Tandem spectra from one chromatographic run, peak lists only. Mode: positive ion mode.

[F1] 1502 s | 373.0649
133.974	30
151.984	22
175.000	100
179.902	12
193.011	92
206.844	12
247.964	15
265.978	20
283.263	18

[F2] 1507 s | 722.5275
60.081	49
397.273	100
398.276	33
495.264	36
496.267	5
551.326	20
552.330	4
607.389	5

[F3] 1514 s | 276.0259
57.070	19
71.928	100
99.987	5
138.946	5
159.974	3
175.111	6
176.049	4
179.786	4
220.772	4
247.205	27
248.210	5

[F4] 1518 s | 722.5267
60.081	48
347.291	5
397.273	100
398.276	34
399.274	3
439.201	5
495.264	35
496.267	6
551.327	22
552.334	4
607.386	5

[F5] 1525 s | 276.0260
57.070	61
99.987	62
105.033	18
117.997	20
128.964	16
133.064	18
175.111	23
247.206	100
248.210	17
255.956	15

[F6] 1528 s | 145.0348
57.070	4
62.929	7
88.112	15
97.007	4
103.955	4
121.966	74
122.019	100
140.029	9

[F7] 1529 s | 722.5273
60.081	44
73.976	4
347.292	5
397.273	100
398.277	30
439.203	5
495.264	33
496.267	4
551.327	21
607.387	5

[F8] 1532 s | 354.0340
57.070	6
72.004	100
72.008	13
191.911	5

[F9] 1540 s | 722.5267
60.081	44
347.289	6
397.273	100
398.276	30
399.274	4
439.201	4
495.264	35
496.267	5
551.327	21
552.334	3
607.389	6

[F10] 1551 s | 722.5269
60.081	53
347.291	5
397.273	100
398.277	29
439.201	5
495.264	35
496.268	4
551.326	23
552.330	4
607.389	7

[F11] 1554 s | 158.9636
58.961	79
60.044	9
64.977	100
71.085	4
95.049	5
98.096	4
98.984	7
99.987	15
102.091	5
115.964	16
116.001	7
116.971	7
117.997	10
133.974	12
134.012	4
134.972	3
136.007	10
153.980	4

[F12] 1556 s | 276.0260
57.070	99
74.960	16
99.003	21
105.033	19
117.997	35
136.007	15
247.205	100
248.209	16

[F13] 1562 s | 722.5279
60.081	47
347.291	4
397.273	100
398.277	37
399.274	4
439.203	5
495.264	37
496.268	4
551.326	25
552.329	4
607.387	6

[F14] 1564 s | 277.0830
56.898	9
57.070	80
60.951	10
99.003	23
139.967	10
163.074	12
165.054	39
221.116	100
233.190	11
235.169	97

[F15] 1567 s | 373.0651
54.935	4
71.917	22
71.922	100
99.107	4
132.991	4
133.974	6
151.985	5
175.001	26
193.011	34
265.978	7
283.263	6
294.961	5
330.140	4

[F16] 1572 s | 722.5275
60.081	52
347.291	4
397.273	100
398.277	35
399.272	5
439.202	5
495.265	35
496.268	5
551.327	22
552.330	5
607.387	5

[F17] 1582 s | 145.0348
57.070	4
62.929	9
88.112	14
97.007	4
103.955	3
121.966	75
122.019	100
140.029	7

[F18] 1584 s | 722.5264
60.081	48
347.290	4
397.273	100
398.277	31
439.201	5
495.265	33
496.268	4
551.327	19
552.330	4
607.389	6

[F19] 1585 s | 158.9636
57.070	10
58.961	100
60.044	4
64.977	93
98.096	4
98.984	9
99.987	20
102.091	4
115.964	15
116.001	8
116.107	4
116.972	4
117.997	12
133.974	11
134.012	8
135.970	4
136.007	9
137.028	4

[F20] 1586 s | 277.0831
52.932	5
57.070	42
99.003	15
139.969	10
152.019	6
165.055	14
193.121	11
221.116	100
233.085	9
235.169	61
248.205	8

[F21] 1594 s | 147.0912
64.927	3
106.904	4
119.086	3
122.019	5
123.964	34
124.015	73
142.025	13
147.091	100

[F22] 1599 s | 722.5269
60.081	45
347.290	4
397.273	100
398.277	38
439.202	4
495.263	31
551.327	24
552.332	4
607.386	5

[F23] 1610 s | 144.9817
57.070	4
62.929	8
88.112	12
97.007	4
121.966	77
122.019	100
140.029	7
144.982	3

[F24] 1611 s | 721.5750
60.081	16
347.291	4
397.273	100
398.276	11
495.264	13
551.327	9
721.577	7

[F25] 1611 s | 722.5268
60.081	47
347.291	4
397.273	100
398.276	32
439.200	5
495.264	39
496.268	5
551.327	22
552.331	3

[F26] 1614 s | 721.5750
60.081	54
347.290	5
397.273	100
398.276	34
399.272	4
439.203	4
495.264	38
496.269	6
551.327	22
552.331	4
607.386	6
721.577	5

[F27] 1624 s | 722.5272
60.081	50
347.291	4
397.273	100
398.277	33
439.203	5
495.264	37
496.269	4
551.327	22
552.327	3
607.390	5

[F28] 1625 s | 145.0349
57.070	5
62.929	8
88.112	13
97.007	3
103.955	3
121.966	74
122.019	100
140.029	8

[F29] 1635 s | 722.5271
60.081	46
347.292	4
397.273	100
398.276	30
399.272	4
439.202	6
495.264	41
496.266	5
551.326	23
552.333	4
607.389	6

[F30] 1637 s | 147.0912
64.927	4
106.904	4
119.085	3
122.019	5
123.964	35
124.015	80
142.025	13
147.091	100

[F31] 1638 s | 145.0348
57.070	4
62.929	7
88.112	12
97.007	4
103.955	3
121.966	76
122.019	100
140.029	7

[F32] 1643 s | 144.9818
57.070	5
62.929	8
88.112	14
97.007	5
103.955	3
121.966	76
122.019	100
140.029	8
144.982	3

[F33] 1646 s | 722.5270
60.081	53
347.290	4
397.273	100
398.277	36
399.274	5
439.203	6
495.264	37
496.268	5
551.327	21
607.390	5

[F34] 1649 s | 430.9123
64.977	41
158.963	100

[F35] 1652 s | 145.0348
57.070	4
62.929	7
88.112	14
97.007	4
121.966	77
122.019	100
140.029	6

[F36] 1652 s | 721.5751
60.081	14
347.292	4
397.273	100
398.277	9
495.264	11
551.324	8
721.580	6

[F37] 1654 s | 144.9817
57.070	4
62.929	9
88.112	13
97.007	4
103.955	4
121.966	73
122.019	100
140.029	7
144.982	3

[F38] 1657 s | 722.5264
60.081	48
71.915	5
71.920	19
347.290	5
397.273	100
398.277	38
439.202	6
495.264	36
496.267	5
551.326	23
607.393	4

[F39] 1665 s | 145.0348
57.070	4
62.929	8
88.112	13
97.007	4
103.955	4
121.966	74
122.019	100
140.029	8

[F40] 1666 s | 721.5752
60.081	79
347.290	5
397.273	100
398.277	50
399.273	6
439.201	6
495.264	56
496.267	10
551.327	33
552.329	6
607.389	7
721.578	5

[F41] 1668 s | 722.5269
60.081	51
347.290	4
397.273	100
398.276	35
439.204	5
495.265	33
496.270	5
551.325	21
607.388	7

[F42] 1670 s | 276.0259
57.070	94
99.986	36
105.033	27
117.997	22
164.928	19
199.998	17
219.137	21
244.187	14
247.205	100
248.208	20

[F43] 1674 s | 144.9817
57.070	4
62.929	8
88.112	14
97.007	4
121.966	79
122.019	100
140.029	8

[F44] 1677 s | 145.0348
57.070	3
62.929	9
88.112	13
97.007	4
103.955	3
121.966	84
122.019	100
140.029	7
145.035	3

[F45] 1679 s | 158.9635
58.961	86
60.044	12
64.977	100
71.085	3
74.096	3
98.984	8
99.987	20
102.091	3
115.964	13
116.001	8
116.971	4
117.997	11
127.980	4
132.990	4
133.974	12
134.012	10
136.008	9
137.028	3

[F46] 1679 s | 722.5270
60.081	51
397.273	100
398.277	37
399.271	4
439.203	4
495.264	39
551.327	23
552.329	5
607.390	5

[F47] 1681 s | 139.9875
55.935	5
57.935	8
58.961	99
74.096	20
95.085	4
97.065	5
98.096	5
99.987	15
116.972	100
117.997	5
123.117	3
128.950	4
139.988	9

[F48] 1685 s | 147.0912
64.927	3
106.904	4
119.085	2
122.019	4
123.964	35
124.015	78
142.025	14
147.091	100

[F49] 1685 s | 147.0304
64.927	4
106.904	5
119.085	4
122.019	7
123.964	42
124.015	100
142.025	16
147.030	5

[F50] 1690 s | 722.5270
60.081	47
347.290	5
397.273	100
398.276	34
439.203	6
495.264	35
496.268	5
551.327	23
607.389	5

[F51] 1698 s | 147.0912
64.927	4
106.904	5
119.085	3
122.019	5
123.964	36
124.014	81
142.025	14
147.091	100

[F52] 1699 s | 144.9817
57.070	4
62.929	9
88.112	13
97.007	4
121.966	77
122.019	100
140.029	8
144.981	3

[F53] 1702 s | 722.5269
60.081	44
347.291	4
397.273	100
398.276	35
399.273	3
439.202	5
495.264	38
496.269	3
551.326	21
552.331	3
607.384	6

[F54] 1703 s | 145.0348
57.070	5
62.929	8
88.112	13
97.007	4
121.966	76
122.019	100
140.029	7

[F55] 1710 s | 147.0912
64.927	4
106.904	5
119.085	3
122.019	6
123.964	36
124.014	80
142.025	14
147.091	100

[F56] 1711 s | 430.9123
64.977	42
72.038	16
158.963	100

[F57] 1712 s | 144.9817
57.070	4
62.929	8
88.112	13
97.007	4
103.955	4
121.966	77
122.019	100
140.029	6
144.982	3

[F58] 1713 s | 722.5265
60.081	40
347.290	5
397.273	100
398.277	31
399.272	4
439.201	3
495.264	31
496.266	4
551.325	19
607.394	5

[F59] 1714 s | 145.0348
57.070	4
62.929	10
88.112	13
97.007	4
121.966	76
122.019	100
140.029	6

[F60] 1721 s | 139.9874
55.935	3
57.935	8
58.961	96
74.096	21
81.069	3
95.085	4
97.064	3
98.897	3
99.987	13
116.002	4
116.971	100
117.997	8
121.039	4
121.101	3
128.950	3
134.012	5
139.988	5

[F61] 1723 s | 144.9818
57.070	4
62.929	8
88.112	12
97.007	4
103.955	3
121.966	75
122.019	100
140.029	8

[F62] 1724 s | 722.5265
60.081	53
347.290	4
397.273	100
398.277	34
439.203	5
495.264	36
496.269	6
551.325	17
552.331	4
607.389	4

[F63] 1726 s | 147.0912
64.927	4
106.904	4
119.085	4
122.019	5
123.964	35
124.015	80
142.025	15
147.091	100

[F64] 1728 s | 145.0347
57.070	4
62.929	9
88.112	13
97.007	4
103.955	3
121.966	76
122.019	100
140.029	8

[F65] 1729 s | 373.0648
60.076	3
61.978	3
65.971	4
71.916	100
133.974	6
151.985	5
175.001	20
193.011	34
265.976	4
277.081	3
283.261	7
314.109	3

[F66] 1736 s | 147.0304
64.927	4
106.904	5
119.085	3
122.019	7
123.964	47
124.014	100
142.025	18
147.030	5

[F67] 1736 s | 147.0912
64.927	4
106.904	4
119.085	3
122.019	5
123.964	36
124.014	82
142.025	14
147.091	100

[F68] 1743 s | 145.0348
57.070	4
62.929	8
88.112	14
97.007	3
103.955	3
121.966	76
122.019	100
140.029	8

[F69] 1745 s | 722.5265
60.081	48
347.291	5
397.273	100
398.277	40
439.204	5
495.265	37
496.267	5
551.326	20
552.329	5
607.388	6

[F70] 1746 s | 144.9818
57.070	3
62.929	8
88.112	12
97.007	4
121.966	77
122.019	100
140.029	8

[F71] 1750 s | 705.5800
55.004	1
87.044	1
89.059	1
158.963	1
174.170	1
233.021	1
268.123	1
453.296	2
454.304	1
495.264	2
496.267	1
705.580	100

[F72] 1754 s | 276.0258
57.070	28
60.886	5
62.987	5
71.920	100
71.924	43
99.987	12
105.033	6
117.997	9
229.994	6
247.205	32

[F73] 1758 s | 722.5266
60.081	48
347.291	4
397.273	100
398.276	36
439.204	4
495.264	33
496.266	4
551.326	22
552.331	3
607.388	4

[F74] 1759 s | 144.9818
57.070	5
62.929	8
88.112	13
97.007	4
121.966	76
122.019	100
140.029	8

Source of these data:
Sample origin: Staphylococcus aureus
Instrument: Q Exactive Plus
Extract: trypsin digest in MeOH/H2O 1:1
Material: purified lipoprotein Lpl1 tryptic digest
Strain: SA113
Dataset: Staphylococcus aureus lipopeptides
